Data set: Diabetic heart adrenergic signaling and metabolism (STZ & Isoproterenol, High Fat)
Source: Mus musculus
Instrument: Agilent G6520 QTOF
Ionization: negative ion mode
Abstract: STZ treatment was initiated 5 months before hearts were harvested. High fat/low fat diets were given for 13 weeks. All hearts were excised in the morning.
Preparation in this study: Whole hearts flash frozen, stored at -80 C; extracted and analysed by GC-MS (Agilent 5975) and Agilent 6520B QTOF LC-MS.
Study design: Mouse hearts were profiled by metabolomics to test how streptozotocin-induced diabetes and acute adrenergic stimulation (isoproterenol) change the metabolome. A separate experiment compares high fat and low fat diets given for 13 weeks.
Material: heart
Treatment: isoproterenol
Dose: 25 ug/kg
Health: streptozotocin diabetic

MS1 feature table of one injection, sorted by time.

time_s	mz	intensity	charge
661	225.083	2.7e3	-
661	400.041	1.9e3	1
661	300.026	1.5e3	-
661	315.111	1.4e3	-
661	776.530	1.2e3	-
661	355.989	1.2e3	-
661	138.010	1.1e3	-
661	517.140	8.9e2	-
662	548.158	4.6e3	-
662	262.056	2.2e3	-
662	679.253	1.8e3	1
662	373.112	1.5e3	-
662	336.005	1.5e3	-
662	459.182	1.4e3	-
662	320.015	1.4e3	-
662	609.122	1.4e3	1
662	1112.608	9.0e2	1
662	303.061	8.2e2	-
662	216.082	8.0e2	-
662	829.468	8.0e2	-
663	304.055	2.1e3	1
663	451.163	2.0e3	-
663	632.231	1.2e3	1
663	73.025	1.1e3	-
664	239.104	3.0e3	-
665	164.970	1.3e3	-
665	420.128	9.1e2	-
666	197.800	8.4e2	-
668	217.109	2.5e3	-
668	820.445	1.0e3	-
668	306.841	8.1e2	-
668	769.454	8.0e2	-
669	819.547	8.5e2	-
669	844.515	8.0e2	-
670	413.072	9.5e2	-
670	896.564	1.1e3	-
670	130.080	9.4e2	-
670	247.037	8.7e2	-
670	209.964	8.1e2	-
671	185.986	4.0e3	-
671	207.967	2.4e3	-
671	405.141	1.5e3	-
671	279.050	9.1e2	-
671	265.925	8.5e2	-
672	190.003	1.2e3	-
672	258.838	1.0e3	-
673	111.014	2.0e3	-
673	187.981	1.7e3	-
673	180.999	8.1e2	-
674	443.116	1.0e3	-
677	895.566	2.8e3	-
677	451.075	2.7e3	1
677	256.842	1.1e3	-
678	98.946	8.0e2	-
679	864.546	1.5e3	-
679	247.033	1.0e3	-
679	656.553	8.1e2	1
680	468.090	1.3e3	-
680	450.078	8.3e2	-
681	469.085	4.5e3	1
681	307.096	1.6e3	-
683	149.038	1.3e3	-
683	405.142	1.2e3	-
683	699.452	1.1e3	-
684	820.437	9.6e2	-
685	154.938	1.6e3	-
685	176.039	1.1e3	-
685	233.042	1.1e3	-
685	247.035	1.0e3	-
686	198.947	9.4e2	-
686	865.552	8.4e2	-
687	146.040	2.4e3	-
687	807.965	1.5e3	-
687	178.051	8.8e2	-
688	863.530	8.0e2	-
689	197.799	1.4e3	-
690	790.510	1.2e3	-
691	231.054	2.1e3	1
691	820.447	9.7e2	1
692	253.033	9.4e2	-
693	195.077	1.7e3	-
693	421.211	1.5e3	-
693	174.096	1.2e3	-
694	856.489	8.2e2	-
695	203.058	1.1e3	-
695	230.002	8.2e2	-
696	247.037	1.1e3	-
697	747.478	1.1e3	-
697	136.884	9.5e2	-
697	284.256	8.7e2	-
697	828.966	8.2e2	-
698	147.059	3.3e3	-
698	327.219	1.1e3	-
699	204.078	2.9e3	-
699	125.065	9.6e2	-
700	862.524	2.2e3	-
700	256.842	1.0e3	-
700	199.796	8.4e2	-
701	195.802	1.3e3	-
702	180.924	9.5e2	-
703	248.961	8.2e2	-
704	199.063	1.2e3	-
705	764.490	2.0e3	-
706	197.801	1.4e3	-
706	230.140	1.2e3	-
707	189.078	1.5e3	-
707	153.022	1.4e3	-
708	230.959	1.0e3	-
709	208.976	2.5e3	-
709	226.090	9.8e2	-
710	789.504	3.4e3	-
710	188.972	1.9e3	-
710	110.066	8.2e2	-
711	196.891	8.4e2	-
711	283.047	8.3e2	-
712	325.027	1.2e3	-
712	150.011	9.4e2	-
719	265.082	2.6e3	-
720	262.864	1.2e3	-
722	176.036	8.6e2	-
723	179.047	1.2e3	-
723	211.060	8.3e2	-
724	197.800	1.1e3	-
725	519.093	1.3e3	-
725	288.791	8.5e2	-
725	336.795	8.5e2	-
726	172.950	2.5e3	-
726	197.797	1.0e3	-
727	247.030	1.0e3	-
727	277.206	8.3e2	-
728	252.056	3.5e3	-
728	776.530	8.1e2	-
729	872.478	9.5e2	-
729	180.939	8.9e2	-
730	222.879	8.7e2	-
731	204.904	3.5e3	-
731	180.944	1.2e3	-
731	296.807	1.1e3	-
732	156.906	9.2e2	-
732	603.941	8.2e2	-
733	381.071	3.1e3	-
733	172.959	2.7e3	-
733	156.995	2.4e3	-
733	278.046	1.3e3	-
733	334.806	8.8e2	-
734	154.923	2.0e3	-
734	192.976	1.5e3	-
734	176.974	1.1e3	-
735	216.088	1.2e3	-
736	203.095	4.8e3	1
736	241.050	2.6e3	-
736	233.038	8.6e2	-
737	818.547	9.7e2	-
738	230.833	1.0e3	-
738	249.023	8.3e2	-
738	370.740	8.0e2	-
739	264.029	8.2e2	-
740	635.189	1.1e3	-
740	405.146	9.2e2	1
741	165.033	1.3e3	-
741	176.976	9.3e2	-
743	214.860	1.2e3	-
743	222.875	9.5e2	-
743	230.904	8.1e2	-
744	378.091	1.7e3	-
744	247.032	1.5e3	-
745	288.793	9.9e2	-
745	354.767	9.5e2	-
745	282.992	8.8e2	-
747	342.810	9.3e2	-
747	176.974	8.2e2	-
748	181.020	4.3e3	-
748	856.481	8.9e2	-
748	312.781	8.4e2	-
749	310.785	1.7e3	-
749	215.022	9.9e2	-
749	290.073	8.5e2	-
751	325.014	9.7e2	-
751	192.949	9.4e2	-
751	470.242	8.9e2	-
751	529.269	8.2e2	-
752	233.975	1.9e3	-
752	308.030	1.8e3	-
752	344.006	1.6e3	-
752	203.966	1.3e3	-
752	176.036	8.4e2	-
753	359.979	3.1e3	1
753	324.003	3.0e3	-
753	308.032	1.9e3	-
753	384.023	1.4e3	-
753	187.991	1.3e3	-
753	134.927	9.6e2	-
753	336.798	9.3e2	-
753	168.009	8.4e2	-
755	108.896	4.0e3	-
756	307.054	1.3e3	-
756	230.836	1.2e3	-
756	280.832	1.1e3	-
756	176.975	8.6e2	-
756	345.079	8.5e2	-
